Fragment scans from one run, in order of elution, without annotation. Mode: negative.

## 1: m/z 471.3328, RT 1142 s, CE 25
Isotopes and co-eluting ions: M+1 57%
mass=97.0648 h=1000
mass=113.0225 h=781
mass=289.6406 h=717

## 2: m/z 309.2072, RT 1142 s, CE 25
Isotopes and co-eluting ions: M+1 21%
mass=75.0074 h=431
mass=110.9370 h=409
mass=121.8960 h=321
mass=139.9788 h=341
mass=149.0962 h=911
mass=201.9211 h=385
mass=222.8506 h=621
mass=267.2317 h=441
mass=293.2122 h=971
mass=301.2285 h=1000

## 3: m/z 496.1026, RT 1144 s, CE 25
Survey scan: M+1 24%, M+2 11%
mass=100.0588 h=110
mass=157.9352 h=109
mass=222.8504 h=193
mass=301.2359 h=268
mass=429.4043 h=110
mass=458.1297 h=1000
mass=460.1259 h=631
mass=496.1038 h=819

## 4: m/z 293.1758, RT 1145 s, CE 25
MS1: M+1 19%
mass=193.1595 h=141
mass=208.0648 h=154
mass=220.1465 h=157
mass=221.1541 h=673
mass=236.1049 h=1000
mass=249.1850 h=81
mass=293.1779 h=730

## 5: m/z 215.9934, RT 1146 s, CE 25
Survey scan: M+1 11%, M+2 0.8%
mass=144.0081 h=20
mass=157.8620 h=7
mass=215.9930 h=1000

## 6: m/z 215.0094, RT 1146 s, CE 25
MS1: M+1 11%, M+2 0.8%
mass=182.8592 h=15
mass=215.0092 h=1000

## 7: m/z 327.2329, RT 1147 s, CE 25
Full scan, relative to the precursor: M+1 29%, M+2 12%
mass=75.0074 h=315
mass=131.1648 h=293
mass=199.8504 h=225
mass=269.2130 h=255
mass=283.2421 h=1000
mass=301.2000 h=409
mass=301.2357 h=590

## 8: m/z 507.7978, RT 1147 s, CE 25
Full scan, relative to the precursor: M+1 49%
mass=84.0067 h=339
mass=95.8673 h=387
mass=168.0444 h=368
mass=301.1993 h=459
mass=301.2348 h=1000
mass=329.7836 h=480

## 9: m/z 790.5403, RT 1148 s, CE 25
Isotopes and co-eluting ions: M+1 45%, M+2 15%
mass=80.9789 h=107
mass=120.1411 h=125
mass=203.8489 h=127
mass=249.1842 h=115
mass=283.2687 h=758
mass=301.2157 h=341
mass=327.2331 h=1000
mass=546.4496 h=119
mass=653.2186 h=124
mass=790.5452 h=614

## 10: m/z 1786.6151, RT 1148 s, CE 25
mass=78.6756 h=221
mass=97.4260 h=194
mass=121.8193 h=204
mass=156.7670 h=223
mass=183.3399 h=196
mass=192.7440 h=213
mass=301.2125 h=627
mass=337.7996 h=213
mass=497.4727 h=815
mass=498.4752 h=249
mass=541.4629 h=1000
mass=542.4695 h=394
mass=578.9083 h=247
mass=724.5739 h=240

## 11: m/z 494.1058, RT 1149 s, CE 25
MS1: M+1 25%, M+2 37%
mass=220.8525 h=101
mass=222.8503 h=165
mass=456.1320 h=360
mass=458.1299 h=1000
mass=494.1068 h=718

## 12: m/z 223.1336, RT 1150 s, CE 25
mass=110.9364 h=120
mass=146.8972 h=427
mass=161.8851 h=510
mass=162.8927 h=934
mass=164.8352 h=216
mass=176.8360 h=732
mass=179.0715 h=141
mass=179.1068 h=428
mass=181.1228 h=229
mass=190.8875 h=920
mass=223.1338 h=1000

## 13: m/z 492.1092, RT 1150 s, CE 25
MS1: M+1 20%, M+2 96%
mass=220.8527 h=229
mass=456.0589 h=38
mass=456.1321 h=1000
mass=492.1087 h=462

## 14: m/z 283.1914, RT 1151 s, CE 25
mass=84.9402 h=297
mass=221.1908 h=472
mass=228.7453 h=560
mass=228.7682 h=478
mass=265.1796 h=1000

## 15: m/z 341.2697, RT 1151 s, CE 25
mass=75.0076 h=1000
mass=77.9614 h=133
mass=110.9315 h=180
mass=115.9198 h=381
mass=158.9742 h=324
mass=190.0803 h=138
mass=222.8408 h=662
mass=239.0404 h=303
mass=281.0876 h=467
mass=283.2636 h=352
mass=297.2432 h=591
mass=301.2180 h=255
mass=313.2374 h=153
mass=326.2820 h=125
mass=341.2702 h=180

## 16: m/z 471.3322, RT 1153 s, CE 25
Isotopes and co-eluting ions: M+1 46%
mass=99.0081 h=758
mass=113.0234 h=1000
mass=207.2614 h=800
mass=465.7430 h=850

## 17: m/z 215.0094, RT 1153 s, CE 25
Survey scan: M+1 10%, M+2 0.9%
mass=182.8583 h=12
mass=215.0092 h=1000

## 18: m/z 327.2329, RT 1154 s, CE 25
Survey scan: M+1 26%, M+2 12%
mass=75.0074 h=362
mass=103.9683 h=141
mass=269.2111 h=184
mass=283.2427 h=657
mass=301.2279 h=564
mass=327.2283 h=1000

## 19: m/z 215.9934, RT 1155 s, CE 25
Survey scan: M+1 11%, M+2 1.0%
mass=125.8723 h=6
mass=144.0079 h=21
mass=157.8621 h=10
mass=215.9932 h=1000

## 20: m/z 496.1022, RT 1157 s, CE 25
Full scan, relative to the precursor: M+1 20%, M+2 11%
mass=153.1763 h=113
mass=222.8501 h=160
mass=301.2097 h=338
mass=445.0699 h=135
mass=458.1286 h=1000
mass=460.1279 h=841
mass=496.1039 h=907

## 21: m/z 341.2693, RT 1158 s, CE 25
mass=75.0077 h=1000
mass=115.9185 h=97
mass=123.9354 h=101
mass=158.9749 h=126
mass=168.0365 h=92
mass=222.8404 h=191
mass=239.0410 h=339
mass=263.9675 h=119
mass=281.0883 h=386
mass=283.2632 h=468
mass=297.2444 h=318
mass=301.2176 h=309
mass=313.2412 h=119
mass=341.2720 h=184

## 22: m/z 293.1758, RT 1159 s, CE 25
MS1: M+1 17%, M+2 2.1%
mass=193.1591 h=153
mass=208.0645 h=87
mass=220.1462 h=188
mass=221.1543 h=684
mass=236.1050 h=1000
mass=249.1860 h=70
mass=293.1777 h=681

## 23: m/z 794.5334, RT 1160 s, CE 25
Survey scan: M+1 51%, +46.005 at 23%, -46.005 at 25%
mass=255.2345 h=427
mass=279.2353 h=579
mass=281.2486 h=697
mass=301.2050 h=458
mass=301.2381 h=747
mass=303.2322 h=1000
mass=324.1259 h=352
mass=509.1158 h=307
mass=744.5660 h=414

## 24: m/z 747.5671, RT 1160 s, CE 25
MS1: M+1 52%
mass=88.0928 h=280
mass=97.0415 h=280
mass=138.0059 h=288
mass=236.2912 h=286
mass=281.2494 h=415
mass=301.2159 h=887
mass=462.9378 h=293
mass=595.0117 h=317
mass=687.5482 h=1000

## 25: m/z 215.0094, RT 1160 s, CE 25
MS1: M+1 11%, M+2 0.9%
mass=182.8587 h=14
mass=215.0093 h=1000

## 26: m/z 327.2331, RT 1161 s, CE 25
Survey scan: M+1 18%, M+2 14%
mass=75.0072 h=412
mass=82.0940 h=285
mass=226.7884 h=1000
mass=241.1476 h=336
mass=262.1406 h=322
mass=283.2421 h=999
mass=301.2007 h=351
mass=301.2340 h=540

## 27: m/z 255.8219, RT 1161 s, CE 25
mass=112.9845 h=30
mass=219.8450 h=1000
mass=255.8219 h=69

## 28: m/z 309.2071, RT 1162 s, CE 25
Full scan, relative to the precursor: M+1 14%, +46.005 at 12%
mass=75.0076 h=407
mass=97.9737 h=302
mass=149.0962 h=1000
mass=190.0916 h=356
mass=197.2234 h=312
mass=222.8482 h=688
mass=264.8904 h=384
mass=267.1992 h=344
mass=293.2118 h=766
mass=301.2273 h=384

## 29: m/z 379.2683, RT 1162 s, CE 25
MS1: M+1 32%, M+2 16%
mass=110.9313 h=570
mass=130.1148 h=386
mass=160.8198 h=453
mass=197.2158 h=550
mass=227.8762 h=1000

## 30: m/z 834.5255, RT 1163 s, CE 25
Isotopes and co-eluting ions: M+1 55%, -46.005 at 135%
mass=175.1710 h=506
mass=197.1956 h=470
mass=277.7816 h=529
mass=283.2625 h=697
mass=301.2203 h=1000
mass=303.2326 h=946
mass=419.2531 h=597
mass=453.5092 h=490
mass=463.8796 h=503
mass=532.8475 h=519
mass=704.7345 h=503

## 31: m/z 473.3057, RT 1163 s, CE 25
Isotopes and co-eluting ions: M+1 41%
mass=118.8600 h=136
mass=156.1481 h=173
mass=230.8958 h=152
mass=473.3011 h=1000

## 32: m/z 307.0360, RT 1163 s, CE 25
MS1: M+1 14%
mass=89.9735 h=72
mass=102.9559 h=225
mass=136.1187 h=71
mass=215.8368 h=87
mass=227.2292 h=108
mass=278.3285 h=70
mass=301.2397 h=107
mass=307.0364 h=1000

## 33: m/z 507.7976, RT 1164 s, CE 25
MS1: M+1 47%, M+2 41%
mass=100.1182 h=1000
mass=198.8621 h=843
mass=280.7798 h=952
mass=304.1638 h=918
mass=372.1821 h=849

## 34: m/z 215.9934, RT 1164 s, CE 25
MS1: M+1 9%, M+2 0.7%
mass=125.8725 h=8
mass=144.0081 h=20
mass=157.8626 h=10
mass=215.9933 h=1000

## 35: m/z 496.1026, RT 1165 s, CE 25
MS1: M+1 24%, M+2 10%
mass=86.8767 h=106
mass=110.9346 h=130
mass=222.8499 h=205
mass=237.1804 h=121
mass=301.2288 h=330
mass=327.3945 h=111
mass=369.1447 h=139
mass=458.1304 h=1000
mass=460.1248 h=645
mass=496.1043 h=817

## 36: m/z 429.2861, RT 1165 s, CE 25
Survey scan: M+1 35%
mass=83.0492 h=528
mass=99.0077 h=1000
mass=107.8912 h=433
mass=110.9347 h=629
mass=197.2261 h=370
mass=314.6900 h=458
mass=429.2847 h=574

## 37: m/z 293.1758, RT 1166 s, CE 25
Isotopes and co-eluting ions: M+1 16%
mass=193.1595 h=155
mass=208.0644 h=113
mass=220.1460 h=160
mass=221.1543 h=657
mass=236.1050 h=1000
mass=249.1856 h=82
mass=293.1778 h=637

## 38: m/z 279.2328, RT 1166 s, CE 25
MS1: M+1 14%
mass=83.0888 h=18
mass=279.2325 h=1000

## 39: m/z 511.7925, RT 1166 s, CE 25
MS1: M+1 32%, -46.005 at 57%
mass=105.9931 h=482
mass=159.8894 h=471
mass=301.2130 h=1000
mass=301.2465 h=597
mass=328.9820 h=461
mass=346.0738 h=463
mass=474.0489 h=539

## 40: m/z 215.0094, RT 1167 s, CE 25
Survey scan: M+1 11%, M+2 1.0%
mass=182.8594 h=12
mass=215.0092 h=1000

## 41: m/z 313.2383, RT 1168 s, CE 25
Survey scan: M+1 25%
mass=75.0075 h=1000
mass=87.9324 h=39
mass=255.2312 h=339
mass=269.2118 h=138
mass=285.2099 h=61
mass=301.2247 h=161
mass=313.2384 h=706

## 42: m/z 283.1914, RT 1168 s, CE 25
mass=144.8916 h=77
mass=179.9867 h=76
mass=195.9326 h=80
mass=221.1899 h=122
mass=227.0765 h=181
mass=240.8697 h=115
mass=265.1802 h=184
mass=273.0321 h=83
mass=283.1956 h=1000

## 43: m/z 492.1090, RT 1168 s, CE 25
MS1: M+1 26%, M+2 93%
mass=220.8526 h=224
mass=456.1321 h=1000
mass=492.1086 h=414

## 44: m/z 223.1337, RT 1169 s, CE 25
mass=85.0554 h=105
mass=99.9249 h=105
mass=110.9392 h=117
mass=146.8980 h=408
mass=161.0973 h=112
mass=161.8854 h=624
mass=162.8928 h=1000
mass=164.8348 h=190
mass=168.0422 h=120
mass=176.8364 h=571
mass=179.0707 h=185
mass=179.1073 h=324
mass=181.1227 h=224
mass=190.8879 h=704
mass=199.8495 h=139
mass=223.1334 h=872

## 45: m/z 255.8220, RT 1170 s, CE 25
mass=219.8450 h=1000
mass=255.8220 h=73

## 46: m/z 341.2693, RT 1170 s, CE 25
mass=75.0076 h=1000
mass=110.9294 h=166
mass=115.9199 h=554
mass=158.9747 h=532
mass=222.8405 h=615
mass=229.1329 h=176
mass=239.0403 h=373
mass=281.0885 h=385
mass=283.2640 h=354
mass=297.2428 h=447
mass=341.2704 h=331

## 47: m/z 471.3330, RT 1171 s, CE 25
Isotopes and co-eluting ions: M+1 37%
mass=110.9340 h=1000
mass=113.0236 h=988
mass=144.8919 h=610
mass=294.2551 h=668
mass=312.6971 h=687
mass=420.0409 h=681

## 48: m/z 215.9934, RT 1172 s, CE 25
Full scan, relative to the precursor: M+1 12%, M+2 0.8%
mass=125.8722 h=5
mass=144.0080 h=23
mass=157.8625 h=9
mass=215.9932 h=1000

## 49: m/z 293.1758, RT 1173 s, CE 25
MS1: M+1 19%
mass=193.1591 h=149
mass=208.0646 h=126
mass=220.1461 h=180
mass=221.1542 h=699
mass=236.0772 h=32
mass=236.1049 h=1000
mass=249.1871 h=78
mass=293.1780 h=717

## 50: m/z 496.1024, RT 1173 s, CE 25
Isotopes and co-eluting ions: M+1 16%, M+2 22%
mass=211.7950 h=87
mass=222.8504 h=241
mass=301.2014 h=177
mass=301.2389 h=187
mass=402.4223 h=92
mass=458.1310 h=1000
mass=460.1241 h=605
mass=496.1020 h=865

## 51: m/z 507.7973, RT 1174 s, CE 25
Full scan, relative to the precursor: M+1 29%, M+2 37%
mass=183.2367 h=319
mass=301.1965 h=344
mass=301.2314 h=1000
mass=403.7884 h=410
mass=451.3999 h=341

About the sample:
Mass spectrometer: Thermo Q Exactive Plus Orbitrap
Run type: pooled QC
Method: negative mode, reversed phase C18
Sample: material: Liver; chromatography: Reversed phase; ACQUITY UPLC CSH C18 (100 x 2.1mm,1.7um)
Project: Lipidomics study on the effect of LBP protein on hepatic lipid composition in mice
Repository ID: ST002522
